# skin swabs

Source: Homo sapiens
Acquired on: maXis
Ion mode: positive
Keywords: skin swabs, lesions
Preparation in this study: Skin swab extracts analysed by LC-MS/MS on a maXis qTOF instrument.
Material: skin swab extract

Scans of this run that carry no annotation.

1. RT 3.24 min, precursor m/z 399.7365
384.734: 20
384.210: 16
383.261: 100
368.206: 19
362.942: 14
332.960: 14
325.230: 21
306.140: 25
287.149: 17
272.142: 21
265.162: 31
257.161: 29
251.147: 30
250.135: 24
242.148: 20
229.156: 18
223.210: 21
213.118: 18
200.145: 29
191.087: 27
191.049: 22
177.112: 32
167.105: 20
147.101: 19
132.079: 22
130.073: 55
103.041: 71
99.080: 18

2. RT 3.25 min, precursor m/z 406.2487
406.248: 30
388.163: 9
387.161: 14
384.239: 7
340.212: 8
281.099: 6
265.167: 12
243.155: 8
238.083: 9
237.077: 22
221.139: 24
199.125: 26
195.120: 9
194.058: 18
193.048: 74
178.112: 19
177.112: 62
155.103: 19
146.093: 18
134.089: 10
133.087: 88
131.069: 9
124.080: 12
117.096: 9
97.064: 7
90.075: 7
89.060: 100
85.066: 7

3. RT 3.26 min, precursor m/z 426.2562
417.738: 50
417.251: 19
407.258: 24
383.920: 14
381.698: 24
375.197: 17
320.684: 23
278.178: 15
276.155: 24
268.172: 13
265.166: 26
243.151: 20
240.881: 19
229.124: 17
217.107: 20
211.114: 26
205.034: 14
199.078: 14
196.086: 16
185.082: 31
177.109: 44
175.107: 19
147.100: 13
134.087: 22
133.084: 100
131.073: 21
114.100: 25
89.061: 27

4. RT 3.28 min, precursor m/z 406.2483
406.247: 100
394.232: 17
388.197: 34
371.299: 32
369.176: 10
359.179: 18
326.242: 42
310.076: 30
286.840: 43
266.899: 38
258.103: 29
238.270: 9
221.136: 39
194.051: 31
192.822: 8
178.114: 66
177.118: 60
140.066: 40
133.102: 44

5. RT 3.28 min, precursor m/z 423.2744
417.751: 30
417.241: 16
415.269: 19
414.765: 36
414.249: 32
406.254: 26
376.224: 15
363.228: 24
353.248: 17
341.106: 14
340.198: 20
262.134: 22
261.067: 16
247.077: 14
232.134: 21
221.138: 14
211.143: 17
210.113: 21
199.117: 35
177.109: 81
173.079: 20
147.065: 19
143.120: 22
133.086: 67
117.095: 19
103.036: 100
89.055: 19
80.055: 28

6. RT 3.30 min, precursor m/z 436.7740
435.229: 23
434.724: 9
428.249: 9
397.239: 15
388.251: 8
353.211: 8
331.026: 8
309.226: 9
296.198: 10
283.173: 11
265.166: 12
251.093: 8
245.138: 8
228.121: 11
221.140: 36
219.122: 14
210.116: 15
195.126: 9
178.113: 12
177.110: 36
175.085: 8
171.100: 8
166.094: 8
133.085: 100
131.071: 12
130.083: 12
89.061: 23
87.042: 9

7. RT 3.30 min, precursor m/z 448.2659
440.773: 16
439.762: 17
439.250: 68
438.303: 19
437.791: 16
437.274: 21
436.228: 12
430.273: 13
428.252: 13
421.682: 13
402.191: 11
376.859: 11
358.106: 12
353.219: 17
312.882: 12
233.063: 11
232.132: 11
210.117: 17
208.956: 15
187.103: 18
177.110: 35
174.074: 16
166.094: 26
133.086: 100
130.090: 14
111.040: 14
91.078: 14
89.060: 73

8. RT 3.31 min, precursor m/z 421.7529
420.227: 100
419.226: 36
403.138: 59
402.879: 19
399.098: 45
376.233: 22
374.977: 28
361.267: 10
339.820: 50
339.197: 38
320.747: 26
313.210: 29
305.958: 18
298.070: 33
296.182: 54
216.918: 34
199.110: 20
193.047: 32
175.093: 13
133.088: 75
120.078: 32
89.061: 73

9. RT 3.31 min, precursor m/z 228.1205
228.119: 100
226.013: 10
187.921: 11
186.955: 10
181.099: 11
150.065: 13
149.084: 11
149.053: 2

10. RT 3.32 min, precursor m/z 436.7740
435.218: 19
429.263: 8
428.266: 19
415.259: 9
393.357: 7
377.722: 8
353.191: 8
309.191: 20
299.881: 10
269.194: 9
265.164: 10
251.146: 30
235.119: 13
228.114: 10
223.156: 8
221.137: 8
213.100: 8
210.119: 10
199.123: 10
178.113: 11
177.113: 27
175.099: 14
165.101: 8
155.096: 9
133.086: 100
131.070: 13
90.061: 8
89.057: 11

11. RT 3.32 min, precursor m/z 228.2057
204.016: 27
193.011: 34
186.956: 55
183.152: 100
166.983: 46
156.139: 93
150.058: 42
149.056: 31
96.968: 26
95.037: 31

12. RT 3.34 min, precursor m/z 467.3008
467.303: 15
462.261: 12
461.787: 13
461.262: 46
459.289: 23
458.790: 100
451.795: 12
450.776: 11
450.277: 34
413.219: 13
397.245: 19
287.180: 17
271.170: 12
243.150: 31
240.112: 14
232.131: 16
230.147: 14
221.139: 19
189.043: 12
188.103: 10
178.115: 23
177.111: 62
175.091: 11
157.086: 14
133.086: 88
131.075: 13
89.062: 26

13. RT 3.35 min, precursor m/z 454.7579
453.170: 100
446.242: 10
430.903: 10
417.084: 9
415.140: 12
413.258: 9
390.261: 9
388.974: 12
351.231: 17
323.025: 19
306.829: 13
297.166: 14
287.082: 14
275.109: 11
269.143: 10
262.136: 17
261.137: 17
235.123: 17
221.123: 12
216.028: 14
204.060: 12
199.183: 10
191.831: 8
177.118: 13
157.063: 11
133.081: 11
117.051: 14
104.079: 14

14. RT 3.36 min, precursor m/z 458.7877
458.782: 24
456.321: 25
410.198: 21
381.199: 29
353.215: 30
320.228: 21
309.221: 29
309.190: 51
303.961: 24
261.914: 21
261.142: 26
243.158: 28
243.120: 26
239.151: 24
221.137: 39
220.124: 21
193.051: 30
178.111: 74
177.111: 53
175.100: 63
147.099: 27
133.086: 74
131.070: 33
109.102: 32
103.043: 26
91.072: 31
90.061: 70
89.063: 100

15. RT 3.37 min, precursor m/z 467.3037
465.249: 20
464.747: 25
464.694: 20
459.811: 26
459.283: 31
458.797: 34
458.748: 21
451.787: 27
450.273: 28
441.984: 18
441.259: 25
348.195: 15
304.132: 24
252.159: 20
241.152: 20
221.141: 16
215.114: 20
211.058: 24
206.110: 25
201.140: 16
183.149: 22
178.112: 18
177.115: 48
151.097: 21
133.087: 100
107.071: 26
103.034: 16
89.064: 21

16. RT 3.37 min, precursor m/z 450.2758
450.276: 44
448.241: 15
435.750: 20
434.072: 15
433.198: 13
420.787: 15
336.197: 15
327.193: 24
300.184: 14
283.173: 13
281.139: 18
281.114: 15
263.157: 16
228.117: 14
223.139: 15
221.136: 33
207.121: 22
199.122: 26
195.097: 18
193.056: 15
177.112: 33
175.095: 21
167.036: 14
147.069: 23
143.118: 19
135.087: 17
133.087: 100
120.079: 15

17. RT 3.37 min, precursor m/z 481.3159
479.750: 37
479.250: 100
472.799: 19
472.287: 18
464.369: 12
452.339: 16
447.241: 14
444.034: 13
442.292: 14
397.244: 11
391.206: 12
375.233: 12
344.225: 15
311.196: 11
307.993: 16
306.915: 17
295.185: 13
289.170: 14
283.154: 13
210.111: 14
206.965: 15
179.117: 12
177.110: 18
170.086: 12
133.087: 41
129.101: 16
89.999: 11
89.061: 11

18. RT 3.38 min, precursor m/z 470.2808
468.126: 12
467.202: 12
459.794: 9
458.795: 14
448.240: 15
445.761: 14
416.212: 15
405.096: 16
398.159: 12
395.275: 12
393.213: 10
387.273: 9
354.101: 9
327.204: 11
265.166: 19
251.100: 10
220.000: 14
207.895: 11
199.128: 13
178.110: 13
177.112: 60
175.095: 9
134.089: 18
133.086: 100
131.069: 20
130.085: 9
91.065: 14
89.060: 73

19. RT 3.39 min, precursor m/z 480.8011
479.244: 8
473.292: 4
472.792: 4
472.285: 7
471.263: 4
397.245: 5
354.221: 4
353.213: 8
339.729: 3
309.187: 9
298.165: 4
265.166: 8
243.148: 9
239.169: 3
228.123: 3
221.138: 30
215.883: 8
199.129: 6
188.103: 3
179.124: 4
177.112: 37
155.099: 6
146.095: 4
144.079: 3
133.086: 100
102.063: 4
89.060: 43
87.046: 4

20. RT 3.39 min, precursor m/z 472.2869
467.279: 10
465.807: 6
465.777: 14
461.777: 7
435.199: 6
397.248: 7
393.868: 7
372.228: 7
310.843: 7
309.192: 8
287.180: 7
283.172: 11
267.116: 8
265.162: 6
243.152: 11
235.115: 8
221.133: 16
219.123: 7
200.127: 9
191.132: 9
178.114: 9
177.110: 67
165.141: 6
155.102: 8
134.091: 12
133.086: 100
102.073: 14
89.059: 27

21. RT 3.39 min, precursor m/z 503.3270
503.322: 78
501.168: 29
497.487: 52
495.744: 23
494.823: 99
441.272: 27
424.001: 16
419.228: 19
410.057: 33
409.247: 21
382.682: 28
356.151: 38
353.217: 37
343.092: 29
340.963: 22
314.951: 35
251.103: 34
241.078: 24
233.110: 18
223.040: 22
213.062: 54
186.124: 34
177.105: 22
155.045: 34
133.084: 100
103.042: 44
91.071: 29
84.044: 40

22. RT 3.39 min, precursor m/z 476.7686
476.762: 32
468.758: 44
468.249: 21
465.775: 30
461.156: 25
390.946: 22
376.243: 22
373.929: 25
354.162: 25
350.940: 25
331.172: 25
313.188: 21
311.228: 23
296.196: 35
295.170: 60
277.090: 21
237.082: 22
234.008: 30
223.062: 23
219.121: 31
206.049: 32
194.057: 53
193.045: 100
177.003: 30
175.097: 42
163.089: 28
147.063: 26
87.042: 21

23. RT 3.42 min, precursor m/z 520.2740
520.279: 100
517.771: 34
517.279: 46
513.288: 34
507.464: 53
506.142: 26
502.269: 37
502.226: 57
501.238: 26
486.309: 26
475.224: 32
474.539: 31
433.904: 26
383.116: 25
332.997: 26
291.055: 26
271.026: 38
237.066: 42
213.084: 31
205.141: 26
173.130: 31
171.080: 37
170.163: 28
160.988: 28
138.032: 27
132.102: 38
113.059: 34
89.062: 28

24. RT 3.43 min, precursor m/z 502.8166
501.258: 22
494.818: 8
485.300: 8
472.274: 7
463.246: 7
447.144: 10
423.244: 9
397.245: 10
371.233: 14
353.207: 14
336.167: 10
335.118: 8
333.058: 13
309.191: 13
298.173: 8
293.147: 9
290.886: 10
283.172: 10
243.154: 9
235.087: 9
221.136: 19
219.096: 9
208.137: 10
190.124: 10
177.113: 42
133.086: 100
90.068: 8
89.059: 55

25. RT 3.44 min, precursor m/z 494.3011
494.302: 25
492.234: 20
479.278: 16
478.252: 10
476.475: 17
475.239: 16
475.211: 11
469.295: 13
461.220: 10
415.394: 12
408.980: 10
373.252: 10
313.237: 10
306.200: 9
287.179: 11
281.104: 22
271.104: 13
269.119: 13
237.072: 24
221.134: 26
199.129: 31
198.128: 14
193.046: 49
177.113: 23
133.085: 100
129.105: 14
89.062: 72
87.039: 10

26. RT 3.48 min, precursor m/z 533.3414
527.318: 32
525.314: 22
524.831: 18
519.246: 28
516.301: 15
515.341: 17
512.323: 13
501.230: 23
399.188: 13
356.948: 13
355.218: 12
339.715: 11
325.122: 12
317.704: 12
300.175: 11
283.172: 11
254.146: 15
237.100: 10
237.073: 27
228.133: 13
206.104: 12
205.139: 11
193.051: 100
179.129: 12
177.112: 20
161.121: 12
147.099: 21
133.088: 29

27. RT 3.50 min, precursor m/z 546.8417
545.285: 15
538.506: 6
538.322: 10
526.992: 7
500.482: 9
485.278: 6
472.283: 6
435.212: 7
428.857: 6
412.163: 7
351.241: 7
307.174: 6
304.045: 6
266.815: 6
265.162: 8
221.140: 18
219.125: 7
199.125: 7
195.117: 6
177.113: 26
175.111: 8
175.097: 6
133.087: 100
119.095: 7
115.082: 7
111.074: 9
103.077: 7
89.060: 32

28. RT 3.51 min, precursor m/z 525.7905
517.529: 32
510.031: 46
471.203: 33
468.466: 46
462.278: 100
456.243: 35
434.263: 50
416.746: 32
383.209: 33
342.028: 32
329.219: 33
315.203: 37
314.154: 34
288.181: 38
287.210: 38
247.112: 39
230.150: 69
207.122: 32
200.176: 44
195.077: 42
164.074: 35
159.078: 43
147.076: 32
136.076: 43
133.087: 99
130.104: 32
103.039: 99
86.096: 50

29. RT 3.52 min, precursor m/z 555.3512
555.352: 22
553.328: 22
550.300: 15
549.318: 26
547.349: 55
546.839: 68
545.321: 12
538.451: 15
538.342: 21
517.761: 13
517.458: 17
485.258: 16
481.257: 27
437.240: 13
397.251: 13
395.995: 13
375.080: 14
364.715: 14
339.714: 12
323.159: 14
309.192: 16
243.147: 13
234.129: 15
228.119: 18
179.125: 13
177.112: 59
133.086: 100
89.060: 20

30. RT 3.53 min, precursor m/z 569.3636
567.285: 32
560.859: 20
548.727: 22
487.301: 21
411.674: 15
383.224: 16
374.232: 17
362.851: 18
287.179: 19
265.166: 28
259.164: 15
255.142: 16
252.169: 17
244.158: 25
235.101: 16
232.123: 14
210.108: 17
208.145: 15
203.121: 16
186.122: 17
178.137: 16
177.112: 84
146.089: 17
134.085: 16
133.086: 100
103.035: 16
89.076: 22
89.059: 74

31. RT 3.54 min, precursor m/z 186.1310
186.127: 72
183.052: 19
164.118: 19
163.114: 100
147.090: 20
145.106: 20
143.960: 17
139.114: 26
137.965: 19
133.104: 3
128.960: 19
127.977: 13
124.971: 17
114.971: 18
99.060: 17
98.974: 21
75.026: 21

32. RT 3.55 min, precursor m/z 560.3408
558.316: 19
553.825: 45
540.722: 16
531.332: 23
510.319: 15
463.836: 20
453.302: 15
384.234: 27
371.233: 16
355.220: 16
293.300: 17
270.185: 21
265.165: 16
239.148: 19
228.116: 16
194.056: 22
191.139: 15
191.087: 25
177.111: 100
155.098: 28
134.113: 17
134.093: 23
133.087: 78
130.084: 36
120.078: 22
103.036: 19
89.060: 95
87.046: 19

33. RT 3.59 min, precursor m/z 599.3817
596.805: 26
596.389: 29
592.862: 39
591.347: 29
582.343: 25
580.474: 59
569.410: 31
543.304: 41
538.305: 30
525.783: 39
449.913: 40
441.234: 24
417.184: 26
393.110: 25
365.228: 24
339.885: 25
295.689: 33
285.125: 25
269.132: 29
260.153: 27
221.155: 39
221.002: 31
215.138: 33
177.111: 100
161.119: 35
133.087: 88
130.087: 41
103.038: 56

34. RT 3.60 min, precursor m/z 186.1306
168.118: 12
163.959: 4
163.137: 24
163.114: 100
146.045: 4
145.925: 11
145.110: 15
143.956: 13
127.096: 19
121.073: 21
117.978: 11

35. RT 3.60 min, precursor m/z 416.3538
416.350: 100
414.201: 16
380.027: 20
368.235: 11
364.828: 12
364.277: 17
361.181: 19
354.657: 15
310.921: 20
309.130: 16
304.959: 13
280.998: 18
264.141: 16
221.134: 17
213.113: 24
212.152: 17
209.092: 19
199.124: 47
193.051: 18
177.118: 23
174.072: 21
163.112: 16
152.058: 19
150.054: 12
133.084: 23
131.025: 21
125.056: 18
89.056: 14

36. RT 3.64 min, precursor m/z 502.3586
502.360: 100
500.260: 19
494.806: 11
491.181: 15
485.319: 12
481.237: 18
465.208: 24
455.289: 24
451.106: 16
433.283: 11
431.208: 27
393.096: 13
362.146: 20
353.189: 18
321.236: 14
293.110: 12
247.843: 18
239.124: 15
236.008: 17
235.154: 18
205.147: 25
203.125: 19
201.117: 18
161.111: 19
115.074: 17
111.080: 27
89.059: 21
86.094: 11

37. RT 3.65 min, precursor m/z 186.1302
186.130: 100
164.116: 20
163.110: 40
152.113: 7
146.019: 22
145.955: 12
145.921: 11
145.815: 4
145.105: 85
128.947: 10
128.095: 9
127.094: 16
127.070: 14
117.979: 11
89.040: 13

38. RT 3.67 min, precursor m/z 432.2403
432.245: 29
430.404: 9
430.329: 61
396.257: 13
375.435: 13
316.193: 11
314.136: 11
312.219: 13
309.204: 9
305.188: 14
294.214: 10
293.208: 100
288.098: 8
269.136: 15
237.146: 9
228.118: 56
226.097: 18
221.129: 22
179.111: 8
177.109: 29
155.101: 14
151.071: 16
149.022: 13
133.085: 52
131.068: 10
103.043: 23
89.061: 46

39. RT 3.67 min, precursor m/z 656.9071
656.902: 29
655.353: 49
653.885: 22
627.337: 23
561.060: 32
553.330: 23
552.322: 22
550.239: 26
485.310: 23
473.276: 29
463.227: 25
405.753: 36
388.234: 25
360.193: 22
309.183: 47
307.169: 22
295.212: 24
238.163: 30
229.120: 24
226.110: 23
195.124: 24
177.109: 100
154.102: 30
149.072: 21
146.100: 27
133.081: 81
102.056: 50
89.062: 85

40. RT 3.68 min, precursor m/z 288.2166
288.217: 100
286.069: 5
275.739: 2
268.191: 10
260.107: 8
239.114: 9
229.152: 16
220.934: 7
216.832: 8
214.075: 8
153.125: 5
90.976: 9
85.032: 16

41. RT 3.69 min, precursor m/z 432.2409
430.344: 24
428.284: 12
370.204: 9
361.949: 10
335.110: 13
332.212: 16
311.221: 15
295.224: 21
293.211: 30
281.119: 14
276.134: 21
257.906: 13
247.044: 15
229.134: 16
228.122: 100
228.086: 15
226.070: 27
210.111: 25
199.122: 17
194.125: 18
177.107: 20
173.119: 13
157.084: 15
147.108: 21
133.085: 30
132.985: 15
103.039: 24
89.059: 46

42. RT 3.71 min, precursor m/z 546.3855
546.384: 100
531.751: 12
530.356: 10
529.399: 10
529.355: 13
529.308: 15
503.927: 13
469.153: 9
435.209: 13
424.081: 10
379.288: 11
346.738: 9
339.285: 11
337.242: 16
326.944: 10
316.263: 10
295.810: 10
273.167: 9
245.136: 10
215.134: 11
213.160: 10
161.114: 9
147.102: 10
147.064: 10
143.118: 9
104.075: 13
103.072: 15
89.074: 13

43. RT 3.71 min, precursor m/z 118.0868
118.118: 19
118.086: 100
118.062: 5
117.978: 22

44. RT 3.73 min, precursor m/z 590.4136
590.418: 100
588.402: 26
588.297: 29
588.150: 15
574.389: 18
573.408: 69
572.377: 16
557.119: 30
522.428: 31
521.297: 29
496.203: 29
493.747: 18
472.241: 18
443.114: 21
438.082: 18
436.226: 26
399.215: 22
383.064: 14
362.945: 28
337.159: 23
321.082: 33
293.187: 33
280.741: 26
265.159: 13
217.129: 26
161.111: 39
117.093: 35
103.083: 48

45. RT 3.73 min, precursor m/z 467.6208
459.284: 32
453.269: 10
447.306: 15
395.290: 14
339.079: 20
337.255: 14
335.125: 9
329.210: 15
319.164: 19
306.839: 22
283.174: 21
281.884: 16
267.995: 14
228.120: 16
222.139: 16
221.135: 18
215.130: 35
200.131: 18
191.129: 15
186.083: 23
185.130: 17
185.095: 19
181.085: 18
177.114: 100
139.052: 18
133.088: 94
103.038: 29
89.054: 8

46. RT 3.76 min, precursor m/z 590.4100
590.408: 100
581.989: 20
518.077: 17
452.914: 18
452.161: 16
448.163: 16
441.669: 29
439.286: 18
397.725: 26
381.259: 17
380.159: 18
376.949: 16
355.220: 26
337.186: 27
294.936: 21
284.091: 32
249.118: 16
239.143: 17
235.064: 19
213.120: 19
206.061: 22
201.132: 36
199.142: 19
177.135: 19
134.088: 21
129.097: 16
103.072: 19
89.057: 20

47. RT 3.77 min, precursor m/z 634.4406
634.433: 100
632.404: 22
631.915: 31
619.427: 18
617.369: 19
598.819: 28
506.257: 23
504.773: 36
501.318: 26
485.471: 27
443.947: 30
428.993: 19
415.200: 21
408.157: 32
393.156: 20
363.133: 29
342.219: 22
317.089: 20
313.202: 35
266.105: 21
261.144: 19
258.167: 24
253.092: 19
243.012: 20
221.141: 36
201.114: 41
148.104: 28
147.100: 23

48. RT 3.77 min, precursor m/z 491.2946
486.307: 39
474.939: 24
430.939: 25
424.701: 31
410.232: 25
346.838: 35
339.722: 23
327.287: 38
311.857: 31
303.143: 36
265.167: 27
232.137: 36
228.116: 27
225.089: 39
221.148: 89
218.132: 44
201.132: 27
199.127: 52
177.116: 75
177.088: 33
168.105: 31
161.120: 31
155.122: 57
147.065: 38
133.087: 100
124.082: 38
102.069: 56
89.060: 60

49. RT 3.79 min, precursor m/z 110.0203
99.009: 54
98.012: 100
90.009: 56
78.002: 55

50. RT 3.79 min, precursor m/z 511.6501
497.288: 8
403.155: 9
396.235: 9
385.260: 10
377.217: 8
349.193: 8
309.186: 13
279.846: 10
268.064: 9
265.155: 9
235.111: 8
221.137: 62
219.094: 10
215.134: 25
205.142: 9
202.045: 9
199.121: 20
177.110: 53
176.094: 9
172.103: 11
166.091: 8
161.123: 8
159.113: 8
134.092: 11
133.086: 100
131.078: 7
129.054: 9
89.060: 31

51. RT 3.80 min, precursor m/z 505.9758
503.602: 18
496.237: 13
491.198: 16
488.330: 13
488.277: 12
472.087: 14
391.928: 14
338.035: 15
327.194: 14
306.192: 27
299.960: 15
287.143: 16
268.228: 17
231.096: 21
222.142: 21
221.148: 14
203.128: 13
199.122: 14
191.097: 22
187.082: 18
177.100: 15
175.093: 21
161.116: 16
135.107: 23
133.086: 100
131.072: 19
103.075: 15
87.042: 28
